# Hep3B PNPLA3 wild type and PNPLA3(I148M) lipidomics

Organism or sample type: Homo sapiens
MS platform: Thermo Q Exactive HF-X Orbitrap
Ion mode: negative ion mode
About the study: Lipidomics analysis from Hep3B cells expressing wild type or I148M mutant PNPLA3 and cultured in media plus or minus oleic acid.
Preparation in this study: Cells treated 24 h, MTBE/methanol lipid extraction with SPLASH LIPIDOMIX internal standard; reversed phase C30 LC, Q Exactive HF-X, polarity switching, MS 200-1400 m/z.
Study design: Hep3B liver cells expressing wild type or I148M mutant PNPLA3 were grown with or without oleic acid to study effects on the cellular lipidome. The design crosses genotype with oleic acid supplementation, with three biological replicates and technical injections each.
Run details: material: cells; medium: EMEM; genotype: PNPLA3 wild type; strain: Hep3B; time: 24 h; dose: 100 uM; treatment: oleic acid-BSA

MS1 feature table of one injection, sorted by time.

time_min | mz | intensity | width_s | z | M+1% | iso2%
23.36 | 495.4781 | 2.5e5 | 154 | 1 | 40 | -
23.36 | 523.5093 | 2.0e5 | 151 | 1 | 48 | -
23.36 | 565.5562 | 1.5e5 | 17 | 1 | 44 | -
23.36 | 579.5720 | 1.1e5 | 29 | 1 | 36 | -
23.36 | 498.1530 | 5.5e4 | 19 | - | - | -
23.36 | 705.7129 | 5.4e4 | 15 | - | - | -
23.36 | 242.9944 | 5.0e4 | 11 | - | - | -
23.36 | 817.8378 | 4.8e4 | 22 | - | - | -
23.36 | 678.6843 | 4.0e4 | 8 | - | - | -
23.36 | 636.6382 | 3.7e4 | 13 | - | - | -
23.38 | 453.4311 | 3.2e5 | 183 | 1 | 33 | -
23.38 | 425.3999 | 2.4e5 | 193 | - | - | -
23.38 | 241.9959 | 1.5e5 | 10 | - | - | -
23.38 | 411.3841 | 1.4e5 | 118 | 1 | 33 | -
23.38 | 249.0319 | 8.6e4 | 16 | - | - | -
23.38 | 455.4103 | 8.4e4 | 118 | 1 | 45 | -
23.38 | 204.9701 | 7.0e4 | 12 | - | - | -
23.38 | 594.5914 | 6.7e4 | 6 | - | - | -
23.38 | 369.3373 | 5.3e4 | 33 | - | - | -
23.38 | 663.6661 | 5.2e4 | 13 | - | - | -
23.38 | 277.1444 | 5.1e4 | 77 | - | - | -
23.38 | 714.8439 | 5.0e4 | 18 | - | - | -
23.38 | 542.4863 | 4.6e4 | 152 | - | - | -
23.38 | 803.8221 | 4.4e4 | 28 | - | - | -
23.38 | 567.5360 | 4.0e4 | 24 | - | - | -
23.38 | 650.6538 | 3.7e4 | 50 | - | - | -
23.39 | 216.9805 | 6.0e4 | 8 | - | - | -
23.39 | 383.3529 | 5.6e4 | 148 | - | - | -
23.39 | 553.5018 | 3.9e4 | 97 | - | - | -
23.39 | 497.4392 | 3.7e4 | 124 | - | - | -
23.41 | 499.4353 | 3.1e5 | 188 | - | - | -
23.41 | 743.5951 | 1.9e5 | 181 | - | - | -
23.41 | 609.5580 | 1.6e5 | 177 | 1 | 52 | -
23.41 | 457.3881 | 8.8e4 | 185 | - | - | -
23.41 | 1012.8741 | 8.1e4 | 76 | 1 | 32 | -
23.41 | 513.4332 | 4.9e4 | 169 | - | - | -
23.41 | 465.4310 | 3.7e4 | 23 | - | - | -
23.42 | 621.4748 | 3.9e4 | 60 | - | - | -
23.44 | 640.5951 | 6.9e4 | 121 | - | - | -
23.44 | 571.4759 | 5.5e4 | 42 | - | - | -
23.45 | 668.6262 | 4.9e4 | 69 | - | - | -
23.47 | 541.4844 | 9.8e4 | 186 | - | - | -
23.47 | 764.6074 | 3.7e4 | 44 | - | - | -
23.61 | 599.5072 | 4.0e4 | 55 | - | - | -
23.63 | 569.4951 | 5.0e4 | 15 | - | - | -
23.65 | 1079.8575 | 3.9e4 | 35 | - | - | -
23.65 | 687.4848 | 3.8e4 | 83 | - | - | -
23.66 | 715.6127 | 9.7e4 | 46 | - | - | -
23.66 | 695.6553 | 8.5e4 | 115 | - | - | -
23.66 | 1097.8596 | 3.8e4 | 33 | - | - | -
23.68 | 825.6316 | 3.7e4 | 35 | - | - | -
23.70 | 639.5937 | 1.3e5 | 187 | - | - | -
23.70 | 315.2537 | 4.9e4 | 72 | - | - | -
23.70 | 1018.8395 | 4.3e4 | 58 | - | - | -
23.71 | 629.4430 | 5.9e4 | 121 | 1 | 30 | -
23.73 | 726.6447 | 2.9e5 | 192 | - | - | -
23.73 | 667.6250 | 9.0e4 | 151 | - | - | -
23.73 | 637.5897 | 5.7e4 | 62 | - | - | -
23.76 | 1007.8968 | 6.1e4 | 143 | - | - | -
23.76 | 229.9368 | 4.7e4 | 12 | - | - | -
23.77 | 748.6185 | 8.2e4 | 138 | - | - | -
23.79 | 773.6414 | 5.7e4 | 126 | - | - | -
23.83 | 625.5779 | 4.7e4 | 14 | - | - | -
23.85 | 627.5387 | 3.8e4 | 32 | - | - | -
23.87 | 735.5815 | 3.2e5 | 164 | - | - | -
23.87 | 769.5698 | 1.4e5 | 98 | - | - | -
23.88 | 1008.9004 | 4.6e4 | 38 | - | - | -
23.90 | 723.6263 | 4.2e4 | 88 | - | - | -
23.91 | 762.6006 | 2.4e5 | 98 | - | - | -
23.91 | 743.6323 | 5.2e4 | 78 | - | - | -
23.91 | 1141.8428 | 4.6e4 | 21 | - | - | -
23.94 | 724.6890 | 4.6e4 | 13 | - | - | -
23.96 | 214.4155 | 7.8e4 | 37 | - | - | -
23.96 | 525.4704 | 5.4e4 | 224 | - | - | -
23.99 | 728.6029 | 6.1e4 | 134 | - | - | -
23.99 | 681.6150 | 5.3e4 | 21 | - | - | -
24.00 | 727.6478 | 8.3e4 | 163 | - | - | -
24.02 | 757.6460 | 8.8e4 | 115 | 1 | 51 | -
24.02 | 249.0335 | 5.5e4 | 39 | - | - | -
24.02 | 227.0921 | 4.8e4 | 24 | - | - | -
24.02 | 830.5929 | 3.9e4 | 59 | - | - | -
24.04 | 1027.8657 | 3.1e5 | 194 | - | - | -
24.04 | 713.6200 | 1.7e5 | 153 | - | - | -
24.04 | 204.9700 | 5.5e4 | 12 | - | - | -
24.04 | 249.0302 | 4.9e4 | 10 | - | - | -
24.05 | 583.5306 | 2.8e5 | 186 | - | - | -
24.05 | 329.2331 | 4.8e4 | 16 | - | - | -
24.05 | 566.9011 | 4.6e4 | 10 | - | - | -
24.05 | 471.3869 | 4.5e4 | 191 | - | - | -
24.05 | 355.3218 | 4.1e4 | 8 | - | - | -
24.07 | 701.5838 | 3.0e5 | 180 | - | - | -
24.07 | 1011.8706 | 1.1e5 | 149 | - | - | -
24.10 | 486.4225 | 4.4e4 | 24 | - | - | -
24.11 | 556.5017 | 1.6e5 | 186 | - | - | -
24.11 | 779.7482 | 4.2e4 | 26 | - | - | -
24.11 | 696.6578 | 3.9e4 | 53 | - | - | -
24.13 | 816.6067 | 3.9e4 | 96 | - | - | -
24.14 | 612.5648 | 9.1e4 | 153 | - | - | -
24.14 | 1097.8595 | 4.0e4 | 17 | - | - | -
24.15 | 213.9105 | 5.8e4 | 78 | - | - | -
24.17 | 625.5778 | 4.0e4 | 33 | - | - | -
24.19 | 485.4196 | 1.2e5 | 186 | - | - | -
24.22 | 242.9942 | 4.4e4 | 10 | - | - | -
24.22 | 265.1477 | 4.3e4 | 52 | - | - | -
24.23 | 528.4698 | 2.0e5 | 165 | - | - | -
24.23 | 717.6111 | 4.6e4 | 96 | - | - | -
24.25 | 794.6322 | 1.5e5 | 96 | - | - | -
24.25 | 861.5919 | 9.6e4 | 95 | - | - | -
24.25 | 703.5901 | 5.1e4 | 76 | - | - | -
24.25 | 297.1619 | 4.0e4 | 94 | - | - | -
24.26 | 1141.8423 | 4.2e4 | 16 | - | - | -
24.28 | 658.4771 | 4.2e4 | 29 | - | - | -
24.28 | 1080.8611 | 3.8e4 | 58 | - | - | -
24.29 | 1028.8689 | 2.3e5 | 194 | - | - | -
24.29 | 235.9305 | 4.2e4 | 30 | - | - | -
24.31 | 611.5622 | 1.8e5 | 189 | - | - | -
24.31 | 244.9004 | 1.6e5 | 194 | - | - | -
24.31 | 714.6235 | 9.3e4 | 161 | - | - | -
24.31 | 569.5145 | 7.5e4 | 77 | - | - | -
24.31 | 649.5115 | 6.4e4 | 99 | - | - | -
24.31 | 738.5826 | 6.4e4 | 96 | - | - | -
24.31 | 615.5024 | 5.0e4 | 66 | - | - | -
24.31 | 249.0302 | 5.0e4 | 13 | - | - | -
24.34 | 513.4516 | 1.1e5 | 188 | - | - | -
24.34 | 778.6374 | 8.2e4 | 58 | - | - | -
24.34 | 823.6230 | 3.9e4 | 95 | - | - | -
24.35 | 584.5336 | 1.2e5 | 165 | - | - | -
24.35 | 732.6246 | 5.3e4 | 38 | - | - | -
24.35 | 621.4747 | 3.7e4 | 53 | - | - | -
24.37 | 597.5461 | 5.0e4 | 25 | - | - | -
24.37 | 248.8898 | 4.7e4 | 48 | - | - | -
24.38 | 711.6540 | 3.8e4 | 51 | - | - | -
24.40 | 500.4385 | 1.2e5 | 186 | - | - | -
24.43 | 841.6270 | 4.3e4 | 96 | - | - | -
24.46 | 242.9943 | 4.2e4 | 15 | - | - | -
24.47 | 677.5435 | 6.9e4 | 97 | - | - | -
24.47 | 214.4133 | 6.9e4 | 39 | - | - | -
24.49 | 653.6083 | 3.8e4 | 16 | - | - | -
24.52 | 1141.8423 | 4.5e4 | 39 | - | - | -
24.52 | 1018.8401 | 3.8e4 | 33 | 1 | 100 | -
24.53 | 1096.8560 | 1.0e5 | 96 | - | - | -
24.56 | 839.6183 | 1.0e5 | 96 | - | - | -
24.59 | 557.5029 | 3.8e4 | 27 | - | - | -
24.62 | 781.6074 | 6.7e4 | 23 | - | - | -
24.64 | 657.4743 | 7.0e4 | 100 | - | - | -
24.64 | 764.6078 | 4.2e4 | 33 | - | - | -
24.67 | 720.5896 | 7.2e4 | 98 | - | - | -
24.68 | 741.5692 | 4.0e4 | 95 | - | - | -
24.70 | 716.6161 | 5.4e4 | 32 | - | - | -
24.71 | 719.5863 | 1.3e5 | 98 | - | - | -
24.71 | 1079.8575 | 4.4e4 | 57 | - | - | -
24.71 | 825.6323 | 4.2e4 | 56 | - | - | -
24.73 | 815.6039 | 1.7e5 | 98 | - | - | -
24.73 | 713.5373 | 4.6e4 | 31 | 1 | 55 | -
24.74 | 248.9450 | 5.2e4 | 29 | - | - | -
24.74 | 271.2279 | 5.0e4 | 15 | - | - | -
24.74 | 311.2227 | 4.2e4 | 15 | - | - | -
24.74 | 815.5623 | 4.2e4 | 99 | - | - | -
24.76 | 777.6336 | 1.4e5 | 97 | - | - | -
24.80 | 799.6091 | 1.2e5 | 99 | - | - | -
24.80 | 214.4130 | 6.6e4 | 10 | - | - | -
24.80 | 650.8693 | 3.8e4 | 4 | - | - | -
24.82 | 844.5953 | 1.4e5 | 95 | - | - | -
24.82 | 721.5860 | 5.4e4 | 94 | - | - | -
24.83 | 1095.8526 | 1.3e5 | 97 | - | - | -
24.83 | 742.6316 | 6.2e4 | 13 | - | - | -
24.83 | 1017.8372 | 5.0e4 | 30 | - | - | -
24.83 | 782.8315 | 3.9e4 | 22 | - | - | -
24.83 | 625.5779 | 3.8e4 | 17 | - | - | -
24.83 | 330.0359 | 3.7e4 | 15 | - | - | -
24.84 | 233.1544 | 3.7e4 | 12 | - | - | -
24.87 | 840.6214 | 6.3e4 | 47 | - | - | -
24.89 | 812.5851 | 6.2e4 | 68 | - | - | -
24.89 | 541.4641 | 5.0e4 | 43 | - | - | -
24.89 | 248.8856 | 4.6e4 | 39 | - | - | -
24.90 | 1029.8721 | 8.9e4 | 91 | - | - | -
24.90 | 795.6347 | 5.1e4 | 24 | - | - | -
24.90 | 249.0316 | 4.7e4 | 28 | - | - | -
24.90 | 696.6573 | 3.7e4 | 9 | - | - | -
24.92 | 770.5737 | 8.2e4 | 53 | 1 | 39 | -
24.92 | 685.5055 | 5.9e4 | 61 | - | - | -
24.93 | 736.5850 | 1.6e5 | 164 | - | - | -
24.95 | 793.6289 | 3.1e5 | 97 | - | - | -
24.95 | 1097.8597 | 3.6e4 | 25 | - | - | -
24.96 | 860.5902 | 2.7e5 | 98 | - | - | -
24.96 | 214.4161 | 6.7e4 | 17 | - | - | -
24.98 | 763.6041 | 1.2e5 | 99 | - | - | -
24.98 | 811.5814 | 1.0e5 | 100 | - | - | -
24.99 | 299.9189 | 2.7e5 | 150 | 1 | 15 | -
24.99 | 795.5876 | 5.6e4 | 64 | - | - | -
25.01 | 843.5924 | 2.2e5 | 60 | - | - | -
25.01 | 845.5970 | 5.7e4 | 52 | - | - | -
25.02 | 236.9299 | 3.5e5 | 5 | - | - | -
25.02 | 204.9399 | 2.5e5 | 6 | - | - | -
25.02 | 233.9302 | 2.1e5 | 12 | - | - | -
25.02 | 234.9291 | 2.0e5 | 5 | - | - | -
25.02 | 724.8728 | 1.8e5 | 5 | - | - | -
25.02 | 230.9313 | 1.6e5 | 9 | - | - | -
25.02 | 202.9390 | 1.6e5 | 5 | - | - | -
25.02 | 232.9301 | 1.3e5 | 10 | - | - | -
25.02 | 206.9420 | 1.2e5 | 5 | - | - | -
25.02 | 792.8610 | 1.0e5 | 5 | - | - | -
25.02 | 203.9405 | 9.0e4 | 7 | - | - | -
25.02 | 860.8477 | 7.4e4 | 5 | - | - | -
25.02 | 390.8705 | 5.2e4 | 12 | 1 | 32 | -
25.02 | 201.9402 | 4.2e4 | 12 | - | - | -
25.02 | 640.9112 | 4.1e4 | 9 | - | - | -
25.04 | 656.8851 | 2.8e5 | 5 | 1 | 13 | -
25.04 | 604.8717 | 2.2e5 | 5 | - | - | -
25.04 | 582.8798 | 1.9e5 | 6 | 1 | 11 | -
25.04 | 367.9064 | 1.7e5 | 8 | 1 | 12 | -
25.04 | 650.8671 | 1.3e5 | 5 | 1 | 24 | -
25.04 | 740.8474 | 9.3e4 | 5 | - | - | -
25.04 | 435.8938 | 7.4e4 | 7 | 1 | 20 | -
25.04 | 274.0878 | 6.8e4 | 10 | - | - | -
25.04 | 808.8345 | 6.6e4 | 4 | - | - | -
25.04 | 439.8882 | 6.3e4 | 5 | - | - | -
25.04 | 702.8784 | 4.4e4 | 5 | - | - | -
25.04 | 692.8546 | 4.0e4 | 10 | - | - | -
25.04 | 229.0898 | 4.0e4 | 5 | - | - | -
25.04 | 503.8820 | 3.9e4 | 13 | - | - | -
25.05 | 446.9053 | 3.3e5 | 6 | 1 | 7 | -
25.05 | 468.8964 | 3.0e5 | 5 | - | - | -
25.05 | 430.9281 | 2.8e5 | 5 | 1 | 27 | 14
25.05 | 536.8839 | 2.6e5 | 5 | - | - | -
25.05 | 514.8925 | 2.2e5 | 6 | 1 | 11 | -
25.05 | 498.9158 | 1.6e5 | 6 | 1 | 23 | 14
25.05 | 566.9033 | 1.6e5 | 5 | 1 | 16 | 16
25.05 | 672.8593 | 1.5e5 | 5 | - | - | -
25.05 | 634.8908 | 1.1e5 | 5 | - | - | -
25.05 | 718.8547 | 9.2e4 | 5 | 1 | 21 | -
25.05 | 598.8548 | 8.5e4 | 5 | - | - | -
25.05 | 328.9035 | 8.0e4 | 5 | - | - | -
25.05 | 404.9297 | 7.9e4 | 5 | - | - | -
25.05 | 394.8918 | 7.9e4 | 5 | - | - | -
25.05 | 530.8669 | 7.5e4 | 5 | - | - | -
25.05 | 396.8907 | 7.1e4 | 5 | - | - | -
25.05 | 666.8417 | 6.4e4 | 4 | - | - | -
25.05 | 371.9010 | 6.4e4 | 6 | - | - | -
25.05 | 462.8796 | 6.3e4 | 5 | - | - | -
25.05 | 552.8579 | 6.1e4 | 4 | - | - | -
25.05 | 484.8706 | 5.1e4 | 4 | - | - | -
25.05 | 203.9284 | 5.0e4 | 9 | - | - | -
25.05 | 245.9834 | 4.9e4 | 17 | - | - | -
25.05 | 854.8288 | 4.9e4 | 5 | - | - | -
25.05 | 624.8672 | 4.8e4 | 6 | - | - | -
25.05 | 416.8834 | 4.7e4 | 4 | - | - | -
25.05 | 254.9167 | 4.6e4 | 5 | - | - | -
25.05 | 786.8424 | 4.5e4 | 6 | - | - | -
25.05 | 472.9165 | 4.1e4 | 6 | - | - | -
25.05 | 756.8209 | 3.8e4 | 5 | - | - | -
25.05 | 608.8922 | 3.7e4 | 5 | - | - | -
25.07 | 272.9590 | 1.3e5 | 5 | - | - | -
25.07 | 362.8753 | 1.2e5 | 8 | 1 | 30 | -
25.07 | 288.1398 | 1.1e5 | 11 | 1 | 17 | -
25.07 | 260.9162 | 8.3e4 | 6 | - | - | -
25.07 | 424.9110 | 8.0e4 | 5 | 1 | 16 | -
25.07 | 326.9047 | 7.4e4 | 5 | - | - | -
25.07 | 336.9415 | 7.2e4 | 5 | - | - | -
25.07 | 408.9335 | 6.5e4 | 4 | - | - | -
25.07 | 560.8854 | 6.0e4 | 6 | - | - | -
25.07 | 268.9543 | 5.3e4 | 5 | - | - | -
25.07 | 628.8731 | 4.8e4 | 5 | 1 | 24 | -
25.07 | 262.9117 | 4.2e4 | 4 | - | - | -
25.07 | 340.9461 | 4.1e4 | 6 | - | - | -
25.07 | 258.9173 | 3.9e4 | 6 | - | - | -
25.07 | 576.8634 | 3.6e4 | 11 | - | - | -
25.08 | 288.9365 | 2.7e5 | 11 | 1 | 16 | 13
25.08 | 356.9238 | 1.1e5 | 6 | - | - | -
25.08 | 492.8985 | 8.0e4 | 5 | - | - | -
25.08 | 246.9595 | 4.3e4 | 5 | - | - | -
25.08 | 260.0356 | 3.6e4 | 14 | - | - | -
25.14 | 220.8771 | 3.0e5 | 13 | - | - | -
25.14 | 225.8970 | 3.0e5 | 4 | - | - | -
25.14 | 219.8783 | 2.9e5 | 13 | - | - | -
25.14 | 216.8792 | 2.5e5 | 13 | - | - | -
25.14 | 224.8799 | 2.0e5 | 12 | - | - | -
25.14 | 221.8784 | 1.9e5 | 7 | - | - | -
25.14 | 218.8775 | 1.6e5 | 8 | - | - | -
25.14 | 348.8592 | 1.5e5 | 3 | - | - | -
25.14 | 303.9133 | 1.1e5 | 4 | - | - | -
25.14 | 239.9491 | 9.9e4 | 4 | - | - | -
25.14 | 317.9653 | 9.5e4 | 5 | - | - | -
25.14 | 207.9308 | 8.3e4 | 4 | - | - | -
25.14 | 227.8941 | 8.2e4 | 4 | - | - | -
25.14 | 440.8887 | 6.3e4 | 28 | - | - | -
25.14 | 215.8682 | 5.8e4 | 4 | - | - | -
25.14 | 508.8759 | 4.3e4 | 37 | - | - | -
25.14 | 217.8653 | 4.2e4 | 5 | - | - | -
25.14 | 673.4816 | 4.1e4 | 23 | - | - | -
25.14 | 365.8841 | 4.0e4 | 6 | - | - | -
25.15 | 804.5765 | 5.9e4 | 14 | 1 | 57 | -
25.15 | 788.5451 | 4.1e4 | 18 | 1 | 59 | -
25.17 | 372.9014 | 1.2e5 | 22 | - | - | -
25.17 | 638.8341 | 3.7e4 | 25 | - | - | -
25.18 | 217.1121 | 5.8e4 | 19 | - | - | -
25.18 | 258.8716 | 4.8e4 | 7 | - | - | -
25.18 | 256.8739 | 4.8e4 | 9 | - | - | -
25.20 | 203.0597 | 1.9e5 | 20 | 1 | 11 | -
25.20 | 434.8717 | 8.2e4 | 17 | 1 | 8 | -
25.20 | 570.8465 | 5.5e4 | 20 | 1 | 11 | -
25.20 | 502.8594 | 5.3e4 | 19 | 1 | 14 | -
25.20 | 235.0847 | 3.7e4 | 17 | - | - | -
25.22 | 232.7636 | 2.0e5 | 11 | - | - | -
25.22 | 234.7611 | 1.3e5 | 12 | - | - | -
25.22 | 230.7660 | 1.1e5 | 15 | - | - | -
25.22 | 214.8789 | 8.6e4 | 11 | - | - | -
25.22 | 236.7586 | 4.6e4 | 16 | - | - | -
25.23 | 322.8866 | 7.3e4 | 15 | - | - | -
25.23 | 230.9555 | 4.1e4 | 24 | - | - | -
25.30 | 242.9943 | 7.2e4 | 59 | - | - | -
25.32 | 256.9550 | 5.4e4 | 25 | - | - | -
